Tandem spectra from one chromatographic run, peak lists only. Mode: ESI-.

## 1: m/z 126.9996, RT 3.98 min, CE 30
122.7840:100

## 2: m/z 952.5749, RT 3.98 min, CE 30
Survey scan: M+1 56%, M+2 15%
277.1796:18 354.7455:13 467.2638:16 541.6152:16 607.3907:22 916.5972:100

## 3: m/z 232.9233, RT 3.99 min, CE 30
154.9456:6 172.9562:7 214.9127:67 232.9235:100

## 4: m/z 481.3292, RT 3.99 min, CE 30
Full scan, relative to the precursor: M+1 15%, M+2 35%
95.9030:45 139.0915:46 203.2298:59 372.1159:50 391.2336:100

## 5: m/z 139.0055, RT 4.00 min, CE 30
75.7115:4 93.6453:4 96.9585:100 139.0054:29

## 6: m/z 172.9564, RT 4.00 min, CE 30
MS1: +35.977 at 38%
76.9683:2 154.9457:100 172.9564:21

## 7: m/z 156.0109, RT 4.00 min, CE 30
78.9717:3 79.9794:3 92.0489:48 156.0109:100

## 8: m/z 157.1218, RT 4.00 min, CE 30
75.0071:4 92.0490:3 93.0521:13 98.9374:16 113.9246:62 114.9320:3 120.1364:3 157.1218:100

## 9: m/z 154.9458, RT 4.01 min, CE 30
72.9914:4 154.9457:100

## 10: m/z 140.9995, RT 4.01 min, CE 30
85.5383:88 98.9539:100 109.2048:81 111.0574:77 130.9042:88

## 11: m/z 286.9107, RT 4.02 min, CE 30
214.9126:6 232.8970:3 232.9236:100

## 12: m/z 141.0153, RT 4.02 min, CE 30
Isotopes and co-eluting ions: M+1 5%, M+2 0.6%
70.2928:92 71.3040:85 72.6004:96 75.7778:98 81.3985:81 85.3322:82 107.0888:100

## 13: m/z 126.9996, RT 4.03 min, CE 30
73.9055:89 81.6909:100

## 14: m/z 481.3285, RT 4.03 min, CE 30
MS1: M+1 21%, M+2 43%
98.3164:36 106.8004:40 109.1863:38 180.3514:42 201.3840:71 237.4331:41 268.4448:46 391.2325:100

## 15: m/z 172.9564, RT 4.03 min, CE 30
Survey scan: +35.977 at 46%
76.9683:2 154.9457:100 172.9563:20

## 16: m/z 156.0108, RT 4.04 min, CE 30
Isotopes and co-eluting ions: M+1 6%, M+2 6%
78.9715:4 79.9796:3 92.0490:44 156.0108:100

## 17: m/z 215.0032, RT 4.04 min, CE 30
92.0486:3 93.0523:4 138.0375:8 142.9949:2 143.9987:3 147.0991:16 149.1151:32 154.9458:100 172.9569:19 196.9925:11

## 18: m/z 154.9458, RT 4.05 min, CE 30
70.9939:1 72.9915:4 154.9458:100

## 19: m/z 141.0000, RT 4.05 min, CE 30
123.1585:95 131.2098:97 138.7625:100

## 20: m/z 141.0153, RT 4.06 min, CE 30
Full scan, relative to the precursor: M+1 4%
91.6936:60 141.0178:100

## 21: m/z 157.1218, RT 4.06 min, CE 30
75.0071:5 89.0231:3 93.0527:3 98.9378:14 113.9246:68 147.1554:3 153.8246:3 157.1219:100

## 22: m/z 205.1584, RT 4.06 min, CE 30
74.8768:1 95.8686:1 118.1084:1 203.2147:2 205.1585:100

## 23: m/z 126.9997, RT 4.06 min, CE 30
77.0163:100

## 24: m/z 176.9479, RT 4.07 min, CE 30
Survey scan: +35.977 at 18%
94.9791:10 156.9415:100 158.9377:11 176.9478:18

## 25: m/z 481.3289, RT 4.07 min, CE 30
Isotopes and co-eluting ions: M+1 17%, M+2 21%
102.0205:47 189.2399:59 215.8931:51 285.1963:72 391.2337:100

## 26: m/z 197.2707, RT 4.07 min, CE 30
81.0837:29 85.9673:25 134.0958:43 154.9460:100 176.9283:26

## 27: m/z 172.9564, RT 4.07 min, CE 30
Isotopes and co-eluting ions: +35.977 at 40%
154.9457:100 172.9564:20

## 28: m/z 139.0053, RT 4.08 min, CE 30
90.2687:4 96.9585:100 108.8896:4 139.0054:27

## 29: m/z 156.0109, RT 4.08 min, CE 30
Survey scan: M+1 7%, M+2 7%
78.9718:3 79.9794:3 92.0490:44 156.0108:100

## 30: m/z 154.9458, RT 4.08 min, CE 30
72.9914:2 149.9380:1 154.9458:100

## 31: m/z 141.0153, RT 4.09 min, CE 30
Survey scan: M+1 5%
79.9152:78 138.2365:100

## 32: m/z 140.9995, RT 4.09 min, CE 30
76.8909:100 77.1023:98 77.2894:82

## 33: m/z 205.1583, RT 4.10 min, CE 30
74.5775:1 90.4715:1 120.3436:2 201.6079:2 205.1584:100

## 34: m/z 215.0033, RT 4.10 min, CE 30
93.0522:7 142.9958:3 143.9988:2 147.0997:16 149.1151:31 154.9458:100 172.9568:15 196.9937:12

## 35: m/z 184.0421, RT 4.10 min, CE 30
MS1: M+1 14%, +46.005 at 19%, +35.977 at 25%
76.9686:4 94.9788:2 166.0316:9 184.0421:100

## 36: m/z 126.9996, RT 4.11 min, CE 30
89.9690:100

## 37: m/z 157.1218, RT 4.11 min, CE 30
75.0071:5 93.0524:6 98.9375:15 113.9246:64 157.1219:100

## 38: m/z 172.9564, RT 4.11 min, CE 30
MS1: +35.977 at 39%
76.9684:2 154.9458:100 172.9564:20

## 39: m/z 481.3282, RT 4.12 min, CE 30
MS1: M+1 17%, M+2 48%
167.5180:64 176.7906:67 391.2355:100

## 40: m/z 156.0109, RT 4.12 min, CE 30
78.9718:3 79.9793:3 92.0489:46 156.0109:100

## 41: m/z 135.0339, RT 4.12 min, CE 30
73.9176:91 88.0628:78 93.1223:95 93.9104:92 95.0304:91 98.9074:77 102.8934:79 105.8879:100 105.9618:76

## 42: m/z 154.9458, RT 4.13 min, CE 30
72.9914:4 154.9458:100

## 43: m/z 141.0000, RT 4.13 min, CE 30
79.9544:83 82.4848:91 133.1124:100

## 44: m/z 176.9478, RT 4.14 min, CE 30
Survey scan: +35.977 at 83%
76.9683:2 94.9792:13 156.9415:100 158.9376:8 176.9480:17

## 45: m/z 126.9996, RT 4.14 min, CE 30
80.8355:100

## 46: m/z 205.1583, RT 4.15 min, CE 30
119.9800:2 203.2155:3 205.1586:100

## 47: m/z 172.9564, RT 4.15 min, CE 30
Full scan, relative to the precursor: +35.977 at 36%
76.9683:2 154.9458:100 172.9564:20

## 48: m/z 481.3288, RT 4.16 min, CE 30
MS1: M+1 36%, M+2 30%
232.2781:60 349.9114:67 386.0957:67 391.2339:100 428.7894:55

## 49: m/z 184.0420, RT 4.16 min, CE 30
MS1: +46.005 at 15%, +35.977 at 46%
76.9687:4 91.8916:2 94.9791:3 130.0327:2 166.0326:8 169.8422:2 184.0421:100

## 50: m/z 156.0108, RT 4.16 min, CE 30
78.9717:2 79.9795:2 92.0489:51 156.0109:100

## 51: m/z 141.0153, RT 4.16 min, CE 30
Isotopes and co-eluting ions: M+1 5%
83.6593:100 103.7370:91 122.8410:97

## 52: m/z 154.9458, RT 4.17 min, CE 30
72.9914:4 154.9458:100

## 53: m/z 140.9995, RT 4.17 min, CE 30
106.3458:88 131.2334:100

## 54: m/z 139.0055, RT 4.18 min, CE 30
70.1514:5 73.9927:6 89.3369:5 96.9585:100 102.3037:5 139.0056:28

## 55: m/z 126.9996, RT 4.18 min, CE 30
93.0064:96 95.9112:100

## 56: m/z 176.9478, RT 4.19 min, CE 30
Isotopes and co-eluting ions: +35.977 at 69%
94.9790:5 156.9414:100 158.9378:8 176.9485:16

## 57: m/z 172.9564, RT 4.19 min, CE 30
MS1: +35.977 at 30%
154.9457:100 172.9564:20

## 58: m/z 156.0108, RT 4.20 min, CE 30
78.9715:2 79.9795:5 92.0489:47 156.0109:100

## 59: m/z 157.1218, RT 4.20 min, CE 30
75.0073:5 92.0490:3 93.0523:12 98.9376:19 113.0960:3 113.9246:66 121.0350:3 157.1216:100

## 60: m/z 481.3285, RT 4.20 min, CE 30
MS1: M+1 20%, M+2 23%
72.4960:45 84.8041:56 90.7485:56 93.9018:51 97.1434:49 99.7297:43 145.5649:42 384.5816:56 391.2334:100

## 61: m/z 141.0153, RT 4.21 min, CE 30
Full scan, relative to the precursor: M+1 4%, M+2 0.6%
72.2661:77 97.9448:70 113.2571:78 122.2666:83 135.1115:79 141.0186:100

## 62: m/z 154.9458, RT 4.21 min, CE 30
72.9916:2 74.0933:1 140.0041:1 154.9458:100

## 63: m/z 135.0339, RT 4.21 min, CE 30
123.3272:100

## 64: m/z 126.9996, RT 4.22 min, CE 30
73.5170:94 99.2178:100

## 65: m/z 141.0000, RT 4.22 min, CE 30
75.5826:90 79.7878:100 80.6605:86 82.2032:95 91.3801:96 131.4997:99

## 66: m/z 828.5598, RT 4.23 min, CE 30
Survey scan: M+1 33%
78.9576:22 89.9370:3 152.9941:12 202.8170:4 223.0001:11 241.0109:42 241.2159:65 288.2909:66 297.0359:5 377.2075:12 398.8669:3 539.2583:6 614.1390:3 828.5607:100

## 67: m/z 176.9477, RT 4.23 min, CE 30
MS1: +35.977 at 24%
94.9791:9 156.9415:100 158.9370:10 176.9482:18

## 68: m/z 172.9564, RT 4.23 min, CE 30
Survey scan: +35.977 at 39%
154.9458:100 172.9564:19

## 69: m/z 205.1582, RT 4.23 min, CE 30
84.9955:1 98.9601:2 120.9161:2 146.1114:1 159.1391:2 205.1584:100

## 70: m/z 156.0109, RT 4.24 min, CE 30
78.9719:2 79.9794:4 92.0489:47 156.0108:100

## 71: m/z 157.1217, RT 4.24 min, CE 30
75.0071:8 93.0524:13 98.9374:24 113.9247:57 157.1218:100

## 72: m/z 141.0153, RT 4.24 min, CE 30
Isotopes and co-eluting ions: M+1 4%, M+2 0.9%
80.9432:77 82.9343:67 85.9312:84 87.0705:67 96.0142:78 103.8735:74 105.0354:73 106.9350:79 107.9617:75 118.9239:74 119.1267:70 129.9973:87 130.1248:100 135.0931:77

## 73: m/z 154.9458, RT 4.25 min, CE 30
71.9363:1 72.9914:2 154.9457:100

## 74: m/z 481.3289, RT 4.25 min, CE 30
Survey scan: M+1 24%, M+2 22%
88.0574:85 91.9278:100 105.1445:76 139.0452:82

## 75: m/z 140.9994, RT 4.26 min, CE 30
76.3260:91 80.8493:100

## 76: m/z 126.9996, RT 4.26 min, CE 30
85.9606:100 100.7459:91

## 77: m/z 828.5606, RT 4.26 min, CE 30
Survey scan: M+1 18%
78.9572:7 152.9945:7 202.8269:7 241.0112:40 241.2161:61 288.2908:67 314.7341:7 330.9291:6 377.2061:13 385.9529:8 828.5634:100

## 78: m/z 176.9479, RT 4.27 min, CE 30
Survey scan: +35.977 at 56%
94.9788:8 156.9414:100 158.9379:11 176.9476:15

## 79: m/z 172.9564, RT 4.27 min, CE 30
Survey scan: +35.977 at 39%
76.9684:2 154.9458:100 172.9564:21

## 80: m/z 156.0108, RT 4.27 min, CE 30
78.9719:3 79.9794:4 92.0489:51 156.0109:100

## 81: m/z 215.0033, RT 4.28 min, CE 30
92.0487:2 93.0522:9 138.0367:3 142.9950:3 143.9988:7 147.0995:15 149.1152:30 154.9458:100 172.9563:19 176.9474:3 196.9926:15 201.7886:2

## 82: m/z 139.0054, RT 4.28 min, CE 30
72.5872:4 96.9585:100 118.8924:4 127.3577:4 131.3279:4 139.0050:28

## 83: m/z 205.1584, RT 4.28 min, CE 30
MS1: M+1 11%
190.2155:2 203.2084:2 205.1584:100

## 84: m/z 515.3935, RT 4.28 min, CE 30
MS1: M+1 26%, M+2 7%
93.2976:89 124.8578:69 159.3896:93 168.3398:65 201.3875:100 443.3873:99 505.4827:78

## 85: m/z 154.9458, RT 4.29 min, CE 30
72.9912:4 154.9458:100

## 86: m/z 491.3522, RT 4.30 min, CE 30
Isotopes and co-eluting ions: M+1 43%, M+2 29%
73.1407:74 73.8019:76 109.6227:75 118.8256:80 203.2265:100 343.4897:83 391.2354:82 432.6824:83

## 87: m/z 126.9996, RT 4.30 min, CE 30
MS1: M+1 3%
73.7527:100 105.1192:94 113.3132:92

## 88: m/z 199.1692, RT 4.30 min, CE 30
113.9743:2 135.1715:2 199.1690:100

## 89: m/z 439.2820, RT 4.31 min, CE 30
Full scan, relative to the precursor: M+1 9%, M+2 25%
120.9453:81 320.1660:100 321.2616:93 427.9126:91

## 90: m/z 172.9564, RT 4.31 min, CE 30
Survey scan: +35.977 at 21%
154.9457:100 172.9563:21

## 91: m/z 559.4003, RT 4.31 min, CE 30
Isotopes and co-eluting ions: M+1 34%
99.8852:15 128.1045:14 158.1290:16 196.9085:100 199.1694:79 304.2137:18 390.8102:16 498.4738:15 536.7212:16

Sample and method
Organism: Homo sapiens
Mass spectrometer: Thermo Q Exactive Plus Orbitrap
Study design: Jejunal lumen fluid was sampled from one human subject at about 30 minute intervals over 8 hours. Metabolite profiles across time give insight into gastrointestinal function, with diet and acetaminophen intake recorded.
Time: time point 1
Method: CSH, negative mode
Material: jejunum lumen supernatant
This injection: factor: Time point 1
Title: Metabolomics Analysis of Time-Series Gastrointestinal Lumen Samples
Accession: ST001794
